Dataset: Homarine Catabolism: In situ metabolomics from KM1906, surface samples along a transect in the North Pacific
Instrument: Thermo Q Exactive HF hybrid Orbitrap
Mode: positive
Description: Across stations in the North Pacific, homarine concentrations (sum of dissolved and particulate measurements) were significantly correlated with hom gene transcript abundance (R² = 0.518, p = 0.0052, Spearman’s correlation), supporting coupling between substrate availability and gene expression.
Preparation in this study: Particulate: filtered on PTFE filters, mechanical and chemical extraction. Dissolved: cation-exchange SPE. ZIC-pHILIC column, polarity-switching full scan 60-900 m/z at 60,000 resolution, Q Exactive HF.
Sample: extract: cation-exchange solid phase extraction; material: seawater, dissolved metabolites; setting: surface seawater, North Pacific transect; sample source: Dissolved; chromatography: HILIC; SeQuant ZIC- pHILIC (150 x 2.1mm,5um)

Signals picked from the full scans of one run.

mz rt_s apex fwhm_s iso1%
84.064 594 1.1e5 60 -
162.112 595 4.2e5 18 -
160.133 595 3.9e5 16 -
130.069 595 1.6e5 8 -
106.087 595 1.2e5 29 -
64.016 596 2.8e5 29 -
129.066 598 3.2e6 16 5
275.991 598 2.3e5 17 -
154.050 598 9.1e4 13 -
86.061 601 2.5e5 12 -
236.149 602 2.5e6 17 11
102.128 602 1.2e5 8 -
64.016 603 3.0e5 9 -
119.069 605 1.6e5 28 -
111.092 607 2.2e5 22 -
106.087 607 1.1e5 172 -
204.053 608 1.1e5 70 -
64.016 610 2.5e5 7 -
86.061 611 2.2e5 5 -
84.064 615 1.1e5 44 -
90.055 617 1.6e5 18 -
86.061 619 2.1e5 16 -
120.066 620 1.8e5 18 -
144.982 620 1.7e5 315 -
119.069 624 1.4e5 11 -
119.069 628 1.5e5 4 -
111.092 630 2.0e5 82 -
119.069 630 1.5e5 6 -
102.128 631 1.1e5 148 -
130.047 638 8.4e5 17 -
152.029 638 3.3e5 18 -
174.011 640 3.3e5 18 -
252.144 644 1.0e5 18 14
95.050 645 1.1e5 111 -
119.069 647 1.5e5 20 -
156.077 650 3.2e5 27 8
157.074 651 5.7e5 26 7
90.055 652 2.0e5 11 -
111.069 652 1.7e5 24 -
110.072 653 1.3e5 28 -
93.074 655 1.8e6 18 3
367.094 655 2.1e5 319 -
179.074 655 1.6e5 17 11
137.038 655 1.1e5 18 -
112.062 656 1.3e5 18 -
75.056 657 2.4e5 65 -
218.045 659 1.6e5 19 -
356.880 659 1.3e5 174 -
62.982 661 2.1e5 95 -
62.061 662 8.6e5 494 -
132.077 663 1.8e6 16 -
209.048 663 2.8e5 18 -
62.982 666 1.9e5 22 -
119.069 666 1.8e5 26 -
75.056 668 2.3e5 14 -
294.952 668 1.0e5 183 -
130.050 673 1.1e5 12 -
147.076 673 1.6e5 21 -
130.050 676 1.1e5 8 -
75.056 680 2.4e5 15 -
132.102 681 1.3e5 39 -
119.069 682 1.5e5 4 -
309.041 683 1.6e5 476 -
146.092 684 5.2e5 15 -
353.055 686 3.2e6 17 11
431.033 686 5.4e5 15 14
453.015 686 4.1e5 17 14
97.992 686 1.7e5 108 -
375.037 686 8.6e5 17 11
474.997 686 1.4e5 17 15
352.058 686 1.0e5 15 -
397.019 687 2.5e5 19 -
141.047 687 1.5e5 19 -
64.016 688 3.6e5 133 -
84.064 688 1.3e5 74 -
106.050 690 1.0e5 8 -
119.069 691 1.6e5 8 -
89.108 691 1.0e5 135 -
124.087 692 3.2e5 100 -
103.062 695 1.6e5 33 -
119.069 696 1.6e5 7 -
90.055 697 4.8e5 16 -
365.105 698 1.4e5 110 -
100.076 699 1.7e5 14 -
60.064 700 1.7e5 242 -
106.050 701 1.7e5 18 -
76.040 705 2.9e5 15 -
100.076 709 1.5e5 5 -
95.050 711 1.3e5 59 -
148.060 715 2.6e5 16 -
100.112 716 1.3e5 100 9
118.061 718 9.5e4 15 -
95.050 723 1.3e5 12 -
75.056 724 2.5e5 61 -
218.936 725 1.3e5 178 -
278.903 726 2.1e5 175 -
119.069 726 1.6e5 29 -
176.103 726 1.3e5 16 -
128.954 730 8.1e5 165 -
100.112 730 1.7e5 31 -
211.041 743 5.5e5 19 -
189.059 745 1.2e5 18 -
371.187 746 2.4e5 15 -
377.145 749 4.4e6 16 1
372.190 749 1.8e6 16 -
376.142 749 6.0e5 16 -
167.023 749 2.9e5 16 -
75.056 749 2.4e5 5 -
189.005 749 1.6e5 17 -
731.302 749 1.6e5 12 -
111.092 749 1.6e5 69 -
521.180 749 1.6e5 12 -
393.120 749 1.5e5 14 -
127.025 749 9.3e4 7 -
84.064 750 1.1e5 316 -
399.127 751 1.7e5 20 -
549.169 751 1.1e5 12 -
461.128 752 1.3e5 19 -
127.025 754 1.2e5 9 -
571.151 754 1.1e5 13 -
173.031 755 4.2e5 14 -
112.062 755 3.1e5 11 -
100.076 755 2.2e5 50 -
72.081 756 3.0e5 42 5
216.994 756 2.6e5 15 -
119.069 756 2.1e5 49 -
75.100 756 1.8e5 230 -
86.061 756 1.3e5 82 -
195.013 756 1.3e5 14 -
95.050 758 1.6e5 42 9
278.903 764 1.9e5 67 -
98.072 765 1.3e5 235 -
218.936 765 1.1e5 67 -
123.040 766 1.5e5 349 -
95.050 772 1.6e5 6 -
356.880 772 9.7e4 60 -
62.982 773 3.2e5 97 -
64.016 773 2.8e5 8 -
128.954 776 1.0e6 92 -
474.894 783 1.1e5 91 -
95.050 793 1.6e5 16 -
64.016 798 2.3e5 11 -
400.887 800 2.5e5 90 24
95.050 803 1.4e5 4 -
95.050 806 1.5e5 6 -
111.092 811 1.8e5 91 8
61.040 814 2.8e5 172 -
95.050 814 1.6e5 13 -
60.064 815 1.7e5 113 -
124.087 817 2.9e5 133 -
61.040 817 2.8e5 12 -
396.916 817 1.7e5 94 -
64.016 820 2.4e5 43 -
95.050 826 1.6e5 5 -
246.965 831 3.5e5 19 8
287.991 831 2.3e5 19 10
470.940 831 9.9e4 14 -
61.040 833 2.8e5 7 -
119.069 834 1.8e5 52 -
61.040 839 2.5e5 7 -
391.960 839 1.2e5 88 31
134.967 845 9.0e4 10 -
112.062 847 1.2e5 5 -
86.061 848 1.1e5 78 -
100.076 849 2.0e5 110 -
164.921 850 3.6e5 11 -
98.072 850 1.5e5 110 -
252.977 862 1.9e5 18 -
133.028 863 3.8e5 14 -
248.022 863 2.0e5 14 -
367.971 864 9.1e4 15 -
137.983 864 2.6e5 20 -
95.050 866 1.8e5 58 -
257.932 868 1.6e5 22 -
142.939 871 5.7e5 29 -
262.888 871 3.5e5 11 -
111.092 871 1.5e5 39 -
183.965 871 1.3e5 28 -
220.916 871 1.1e5 27 -
164.920 874 3.4e5 10 -
272.970 876 1.2e5 191 -
62.982 880 2.0e5 10 -
62.982 897 2.4e5 20 -
95.050 898 1.8e5 7 -
61.040 900 2.9e5 80 -
75.100 901 1.4e5 89 -
64.016 909 2.0e5 192 -
95.050 917 2.0e5 28 -
124.087 927 2.4e5 26 -
100.112 927 1.0e5 26 -
75.056 933 3.4e5 251 -
100.076 934 1.8e5 58 8
391.960 934 1.5e5 183 -
86.061 938 1.1e5 76 -
92.037 942 2.8e5 172 -
474.894 944 9.8e4 184 -
396.916 951 2.1e5 185 -
100.112 961 9.3e4 34 -
61.040 963 3.5e5 57 -
100.076 977 2.0e5 29 -
124.087 979 2.2e5 43 -
61.040 983 3.1e5 17 -
100.112 990 9.0e4 45 -
400.887 1002 2.2e5 186 -
124.087 1004 2.3e5 24 -
98.072 1005 1.5e5 58 -
112.062 1005 1.3e5 18 -
100.112 1013 9.1e4 63 -
100.076 1016 2.0e5 48 -
98.072 1018 1.4e5 29 -
322.910 1023 9.5e4 186 -
124.087 1038 2.0e5 18 -
128.954 1043 9.8e5 186 -
98.072 1054 1.4e5 17 -
124.087 1056 2.0e5 16 -
362.847 1063 9.9e4 22 -
284.870 1064 8.1e5 22 -
340.865 1064 1.2e5 20 -
519.814 1067 4.9e5 12 -
546.751 1067 1.7e5 15 -
303.915 1067 1.0e5 19 -
776.739 1067 9.2e4 9 -
257.933 1068 6.3e6 14 0
262.888 1068 2.0e6 19 -
274.959 1068 7.3e5 14 -
514.858 1068 6.7e5 11 -
541.796 1068 1.3e5 12 -
279.915 1069 3.8e5 19 -
524.769 1069 2.4e5 14 -
325.896 1069 2.2e5 21 -
335.910 1069 1.5e5 16 -
360.906 1069 1.2e5 17 -
536.841 1069 1.0e5 11 -
497.832 1069 1.0e5 12 -
307.946 1069 1.2e5 20 -
112.062 1071 3.0e5 11 -
100.076 1071 2.7e5 32 6
72.081 1071 2.3e5 16 -
95.061 1071 1.0e5 19 -
97.040 1071 9.1e4 16 -
96.056 1071 8.9e4 11 -
86.061 1072 1.0e5 161 -
75.100 1073 1.4e5 208 -
306.852 1074 2.4e5 24 -
124.087 1080 2.0e5 32 -
98.072 1081 1.6e5 73 -
92.037 1091 2.1e5 35 -
100.112 1091 1.1e5 64 -
337.899 1098 3.9e5 13 -
124.087 1098 1.9e5 10 -
364.836 1098 1.6e5 12 -
342.854 1099 1.7e5 13 -
354.926 1100 1.1e5 13 -
85.077 1103 9.8e4 4 -
72.081 1116 2.0e5 58 -
124.087 1118 1.9e5 66 -
62.061 1122 3.2e5 12 -
62.061 1129 3.2e5 6 -
92.037 1138 2.0e5 20 -
92.037 1145 1.8e5 48 -
98.072 1157 1.4e5 25 -
72.081 1158 1.8e5 80 -
98.072 1162 1.3e5 5 -
98.072 1172 1.3e5 24 -
100.076 1187 2.0e5 89 -
124.087 1190 1.7e5 22 -
92.037 1195 1.7e5 8 -
123.040 1200 1.9e5 309 -
64.016 1203 2.2e5 194 -
245.095 1214 2.4e5 393 -
124.087 1214 2.2e5 38 8
230.084 1214 1.2e5 4 -
214.089 1215 1.7e7 498 11
231.116 1216 2.3e6 498 -
100.076 1217 1.9e5 21 -
100.076 1222 1.9e5 29 -
72.081 1222 1.6e5 19 -
92.037 1228 1.5e5 50 -
124.087 1247 1.6e5 9 -
124.087 1257 1.6e5 69 -
92.037 1257 1.4e5 49 -
72.081 1277 1.7e5 49 -
60.045 1286 2.1e5 311 -
232.119 1289 2.7e5 407 -
114.092 1299 6.1e5 972 -
98.072 1301 1.7e5 78 -
98.072 1309 1.5e5 7 -
98.072 1312 1.5e5 5 -
